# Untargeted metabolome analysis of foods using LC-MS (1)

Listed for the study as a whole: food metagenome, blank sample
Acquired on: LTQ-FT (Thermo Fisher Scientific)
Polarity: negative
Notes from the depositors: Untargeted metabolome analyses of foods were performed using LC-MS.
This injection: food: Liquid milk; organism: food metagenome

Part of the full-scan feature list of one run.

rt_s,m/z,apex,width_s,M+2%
875,935.174,1.8e3,86,-
877,655.045,2.9e3,115,-
877,515.011,2.1e3,48,-
877,951.148,2.1e3,70,-
880,690.501,7.4e3,13,-
880,179.055,6.7e3,33,-
880,552.406,4.7e3,10,-
880,513.013,4.3e3,68,-
880,502.190,2.9e3,20,-
880,333.057,2.7e3,68,-
880,575.012,2.7e3,38,-
880,929.154,2.5e3,89,-
880,696.179,1.9e3,68,-
880,447.066,1.8e3,123,-
882,502.200,2.4e3,20,-
882,654.090,2.2e3,53,-
882,497.040,2.0e3,65,-
882,683.200,1.9e3,20,-
885,803.150,1.5e4,167,45
885,690.514,6.9e3,12,-
885,789.155,4.8e3,23,-
885,763.180,4.7e3,92,-
885,552.416,4.3e3,12,-
885,507.068,2.9e3,144,-
885,263.076,2.3e3,96,-
885,462.046,2.0e3,82,-
887,819.133,5.1e3,108,-
887,552.426,3.5e3,15,-
887,617.081,1.9e3,131,-
887,555.101,1.9e3,78,-
890,855.121,7.0e3,76,-
890,634.181,4.7e3,81,-
890,552.433,2.5e3,18,-
892,380.083,1.0e4,18,-
892,787.177,5.7e3,99,-
892,789.187,4.2e3,23,-
892,732.198,2.5e3,66,-
892,460.370,2.4e3,15,-
895,489.141,6.8e3,105,-
895,394.588,3.5e3,23,-
895,897.138,2.9e3,150,-
895,460.348,2.6e3,23,-
895,798.209,1.9e3,265,-
897,461.043,1.4e4,180,-
900,424.952,2.9e3,15,-
903,445.069,6.1e3,183,-
903,814.182,6.0e3,255,-
903,501.141,5.4e3,33,-
903,806.151,2.4e3,78,-
903,424.962,2.3e3,28,-
903,820.136,2.2e3,68,-
903,552.445,2.1e3,39,-
903,333.057,2.0e3,23,-
905,690.563,6.3e3,21,-
905,613.836,6.1e3,13,-
905,463.040,5.0e3,145,-
905,789.208,4.5e3,10,-
905,552.454,4.4e3,13,-
905,424.969,3.9e3,15,-
905,394.614,3.7e3,15,-
905,555.031,3.6e3,174,-
905,527.096,3.3e3,155,-
905,387.102,3.1e3,31,-
905,920.736,2.8e3,21,-
905,502.232,2.4e3,21,-
905,1104.871,2.4e3,18,-
905,472.174,2.2e3,196,-
905,368.307,2.0e3,13,-
907,191.019,6.0e3,34,-
907,690.555,5.3e3,13,-
907,819.148,3.4e3,120,-
907,757.146,2.2e3,116,-
910,389.115,1.2e4,96,-
910,343.111,2.2e3,127,-
910,394.608,2.0e3,42,-
910,570.174,1.8e3,122,-
913,690.542,6.0e3,24,-
913,552.438,4.4e3,24,-
913,424.955,3.9e3,21,-
913,394.602,3.7e3,26,-
913,502.217,2.8e3,29,-
913,645.213,2.1e3,158,-
915,613.818,6.5e3,24,-
915,920.710,2.6e3,29,-
915,460.366,2.4e3,24,-
918,523.042,4.8e3,158,-
920,523.033,2.5e3,140,-
926,613.825,3.7e3,39,-
926,387.101,3.0e3,43,-
929,394.588,2.4e3,35,-
931,302.099,2.9e3,226,-
934,487.034,2.5e3,39,-
934,388.109,1.8e3,51,-
936,690.519,5.1e3,21,-
936,1380.984,2.6e3,43,-
936,424.931,2.1e3,43,-
936,1104.804,2.0e3,38,-
936,263.076,1.9e3,59,-
939,613.800,4.9e3,75,-
939,552.426,3.2e3,35,-
939,394.595,2.6e3,27,-
939,517.136,2.5e3,71,-
939,460.357,2.1e3,46,-
942,191.019,3.6e3,24,-
942,471.131,3.5e3,48,-
945,613.784,5.2e3,24,-
945,690.508,5.2e3,24,-
945,729.200,3.5e3,174,-
945,552.408,3.4e3,24,-
945,387.102,2.9e3,54,-
945,394.582,2.7e3,22,-
945,502.192,2.2e3,24,-
945,460.343,2.0e3,30,-
947,690.483,3.9e3,22,-
947,431.001,2.4e3,213,-
950,690.499,4.0e3,27,-
950,473.070,3.1e3,240,-
950,789.132,2.9e3,24,-
950,552.401,2.6e3,24,-
950,323.096,2.6e3,307,-
950,387.121,1.8e3,244,-
958,389.115,1.5e4,54,-
961,613.794,5.8e3,24,-
961,552.415,3.6e3,38,-
961,986.316,2.8e3,156,-
961,502.200,2.1e3,54,-
961,462.046,1.8e3,54,-
963,613.818,4.5e3,11,-
963,424.956,2.3e3,48,-
966,767.175,7.6e3,245,-
966,690.529,5.5e3,45,-
966,424.946,3.0e3,16,-
966,920.696,2.2e3,32,-
969,613.807,5.4e3,21,-
969,685.221,4.8e3,153,-
969,789.174,4.2e3,27,-
969,732.228,4.1e3,138,-
969,221.066,2.5e3,145,-
971,455.098,1.8e4,238,-
971,797.206,7.3e3,143,-
971,404.101,6.9e3,187,-
971,225.061,3.6e3,279,-
971,387.102,3.3e3,59,-
971,425.067,2.0e3,72,-
974,1381.004,2.5e3,48,-
974,263.076,2.3e3,91,-
974,613.828,2.3e3,32,-
977,789.147,3.4e3,16,-
980,179.055,6.4e3,80,-
980,751.201,3.0e3,238,-
982,781.173,2.7e3,32,-
982,552.407,2.6e3,11,-
982,387.120,2.0e3,256,-
982,1109.281,1.8e3,142,-
982,881.164,1.8e3,140,-
985,813.179,2.1e4,245,-
985,457.074,4.4e3,195,-
985,539.057,2.7e3,195,-
985,690.554,2.5e3,27,-
985,789.204,2.1e3,29,-
985,424.949,1.8e3,66,-
988,684.219,2.1e4,273,-
988,389.115,1.6e4,46,-
988,400.089,8.3e3,38,-
990,707.174,4.6e3,234,-
990,417.121,3.8e3,231,-
993,179.055,7.0e3,89,-
993,517.067,3.0e3,200,-
993,394.592,2.3e3,38,-
993,482.032,2.2e3,162,-
993,1104.820,2.0e3,46,-
995,342.110,1.3e4,294,-
995,690.520,5.4e3,41,-
995,789.158,3.7e3,69,-
995,394.589,3.3e3,57,-
995,920.679,2.2e3,69,-
995,460.350,2.1e3,27,-
995,502.200,1.9e3,49,-
998,613.794,5.2e3,17,-
998,552.418,3.5e3,38,-
998,424.939,2.6e3,19,-
1001,387.101,3.0e3,39,-
1007,690.503,2.2e3,8,-
1009,789.173,2.7e3,28,-
1012,613.819,2.2e3,17,-
1026,690.492,4.0e3,17,-
1026,387.101,3.2e3,100,-
1029,552.412,2.6e3,25,-
1029,394.584,2.3e3,28,-
1032,581.081,5.4e3,39,-
1032,690.509,4.6e3,33,-
1032,613.789,4.4e3,22,-
1032,502.193,1.8e3,19,-
1032,551.040,1.8e3,30,-
1035,394.579,2.5e3,25,-
1035,424.934,2.4e3,28,-
1035,497.111,2.0e3,25,-
1038,378.086,1.5e4,14,-
1038,459.131,7.8e3,75,-
1038,221.066,2.3e3,103,-
1040,388.109,1.8e3,31,-
1043,377.077,2.8e3,28,-
1043,781.174,2.6e3,112,-
1046,690.494,4.4e3,16,-
1046,613.774,4.3e3,11,-
1046,552.398,2.7e3,19,-
1046,424.925,2.4e3,8,-
1046,394.572,2.3e3,11,-
1046,502.183,1.8e3,25,-
1048,380.083,4.7e3,61,-
1051,731.225,2.3e4,97,-
1051,404.101,9.1e3,28,-
1051,613.796,3.6e3,28,-
1051,1380.979,1.9e3,11,-
1054,387.103,3.9e3,86,-
1057,487.126,2.0e4,58,-
1057,613.819,5.0e3,19,-
1057,690.544,4.9e3,22,-
1057,729.199,3.6e3,100,-
1057,546.235,3.4e3,28,-
1057,552.437,3.0e3,17,-
1057,888.341,2.0e3,22,-
1057,920.708,1.9e3,25,-
1057,388.109,1.8e3,17,-
1060,179.055,6.6e3,83,-
1060,487.034,4.1e3,129,-
1060,789.187,3.3e3,38,-
1060,424.961,2.1e3,11,-
1060,394.607,2.1e3,11,-
1062,690.555,4.3e3,16,-
1062,161.045,4.2e3,216,-
1062,389.119,4.1e3,95,-
1062,789.204,2.9e3,19,-
1062,552.449,2.8e3,11,-
1062,377.078,2.5e3,14,-
1062,727.179,2.1e3,103,-
1065,378.086,1.5e4,33,-
1065,613.832,4.2e3,19,-
1065,394.614,2.4e3,11,-
1068,690.518,3.7e3,38,-
1068,472.174,2.2e3,78,-
1068,683.197,2.1e3,30,-
1071,644.209,8.2e3,258,-
1071,387.118,3.5e3,291,-
1071,426.122,3.3e3,97,-
1071,1071.326,2.7e3,89,-
1071,746.210,1.8e3,120,-
1073,986.316,3.1e3,89,-
1076,179.055,5.8e3,11,-
1076,424.948,2.5e3,22,-
1076,411.069,2.0e3,165,-
1076,388.109,2.0e3,36,-
1079,369.101,3.1e3,169,-
1079,394.596,2.4e3,25,-
1079,161.045,2.3e3,47,-
1079,465.969,1.9e3,61,-
1079,920.686,1.8e3,44,-
1082,552.415,3.2e3,25,-
1082,429.993,2.4e3,53,-
1085,690.537,4.3e3,30,-
1085,1025.322,2.0e3,97,-
1087,404.101,1.1e4,58,-
1087,590.187,2.7e3,224,-
1087,221.066,2.3e3,48,-
1090,1380.984,2.2e3,19,-
1093,613.804,4.5e3,33,-
1093,789.168,4.0e3,36,-
1096,577.156,2.1e3,83,-
1098,585.172,5.4e3,17,-
1098,690.509,4.9e3,31,-
1098,387.103,3.2e3,23,-
1098,424.937,2.6e3,19,-
1098,502.196,1.8e3,60,-
1104,613.792,4.7e3,25,-
1107,179.055,6.1e3,23,-
1107,783.138,2.0e3,100,-
1107,473.158,1.9e3,17,-
1110,431.101,4.5e3,78,-
1110,1078.232,3.3e3,70,-
1110,789.123,2.7e3,20,-
1110,394.574,1.9e3,8,-
1112,613.809,4.7e3,44,-
1112,690.534,4.3e3,22,-
1112,552.430,3.3e3,14,-
1112,424.948,2.6e3,27,-
1112,772.101,2.1e3,86,-
1115,486.027,1.2e4,20,-
1115,441.030,1.1e4,179,-
1115,557.088,8.2e3,20,-
1115,440.022,3.7e3,28,-
1115,913.192,3.5e3,14,-
1118,928.147,3.9e3,11,-
1118,613.820,2.9e3,8,-
1121,289.935,6.1e3,16,-
1121,816.016,3.1e3,15,-
1124,407.001,1.6e4,21,-
1124,562.157,1.6e4,7,-
1124,866.226,1.4e4,7,-
1124,433.959,9.6e3,12,-
1124,690.523,7.8e3,12,-
1124,754.178,6.4e3,7,-
1124,674.205,5.9e3,10,-
1124,552.423,5.6e3,12,-
1124,625.981,5.5e3,10,-
1124,789.162,5.5e3,18,-
1124,630.984,4.9e3,12,-
1124,394.594,4.1e3,32,-
1124,1380.981,3.8e3,18,-
1124,391.965,3.2e3,12,-
1124,920.683,3.1e3,12,-
1124,502.204,3.1e3,12,-
1124,301.971,2.4e3,7,-
1124,736.204,2.3e3,21,-
1124,331.945,2.1e3,10,-
1124,283.961,1.9e3,10,-
1126,589.023,1.8e4,10,-
1126,604.980,1.6e4,10,-
1126,411.956,1.4e4,10,-
1126,946.083,1.2e4,10,-
1126,962.235,9.7e3,12,-
1126,575.026,8.8e3,7,-
1126,959.666,8.2e3,12,-
1126,561.192,7.5e3,15,-
1126,789.132,6.7e3,15,-
1126,563.832,6.7e3,15,-
1126,673.215,6.5e3,12,-
1126,565.025,6.2e3,7,-
1126,552.398,5.5e3,21,-
1126,965.291,5.3e3,10,-
1126,520.713,5.1e3,12,-
1126,630.180,5.0e3,10,-
1126,394.573,5.0e3,10,-
1126,424.926,4.9e3,12,-
1126,397.000,4.6e3,7,-
1126,615.790,4.5e3,10,-
1126,1343.860,4.3e3,10,-
1126,560.754,4.2e3,12,-
1126,483.071,4.2e3,12,-
1126,480.488,4.1e3,12,-
1126,674.478,3.8e3,10,-
1126,460.332,3.5e3,21,-
1126,599.024,3.4e3,15,-
1126,520.462,3.4e3,12,-
1126,517.341,3.4e3,12,-
1126,1104.769,3.4e3,13,-
1126,1348.902,3.3e3,10,-
1126,381.027,3.2e3,7,-
1126,841.117,3.1e3,18,-
1126,840.134,3.0e3,12,-
1126,1353.983,3.0e3,10,-
1126,481.776,3.0e3,10,-
1126,520.336,3.0e3,15,-
1126,750.983,3.0e3,10,-
1126,517.962,2.9e3,12,-
1126,518.959,2.9e3,12,-
1126,519.709,2.7e3,12,-
1126,611.599,2.6e3,12,-
1126,518.710,2.6e3,10,-
1126,394.584,2.5e3,21,-
1126,519.960,2.2e3,12,-
1126,448.256,2.2e3,15,-
1126,385.098,2.2e3,7,-
1126,563.538,2.1e3,15,-
1126,957.112,2.0e3,18,-
1126,960.948,2.0e3,10,-
1126,424.933,2.0e3,15,-
1126,837.200,2.0e3,12,-
1126,368.270,2.0e3,18,-
1126,565.607,1.9e3,12,-
1126,460.343,1.9e3,15,-
1126,448.536,1.9e3,15,-
1126,450.786,1.8e3,12,-
1126,449.377,1.8e3,15,-
1126,747.857,1.8e3,27,-
1128,564.994,1.2e4,7,-
1128,716.214,1.0e4,7,-
1128,613.013,1.0e4,15,-
1128,640.141,6.6e3,15,-
1128,690.499,4.3e3,12,-
1128,613.777,4.0e3,18,-
1128,552.408,3.2e3,30,-
1128,597.048,1.9e3,15,-
1128,502.186,1.9e3,38,-
1128,394.579,1.8e3,30,-
1131,405.025,2.0e4,21,-
1131,512.083,1.5e4,10,-
1131,302.049,8.7e3,10,-
1131,492.071,6.6e3,24,-
1131,550.039,4.1e3,8,-
1131,749.109,2.8e3,24,-
1131,824.216,2.5e3,18,-
1131,613.094,2.1e3,21,-
1133,490.092,8.0e3,11,-
1133,763.107,6.8e3,18,-
1133,448.118,3.4e3,27,-
1133,747.133,2.6e3,21,-
1133,781.069,2.2e3,18,-
1133,1091.213,1.8e3,11,-
1136,328.043,2.2e4,11,-
1136,509.132,1.6e4,20,-
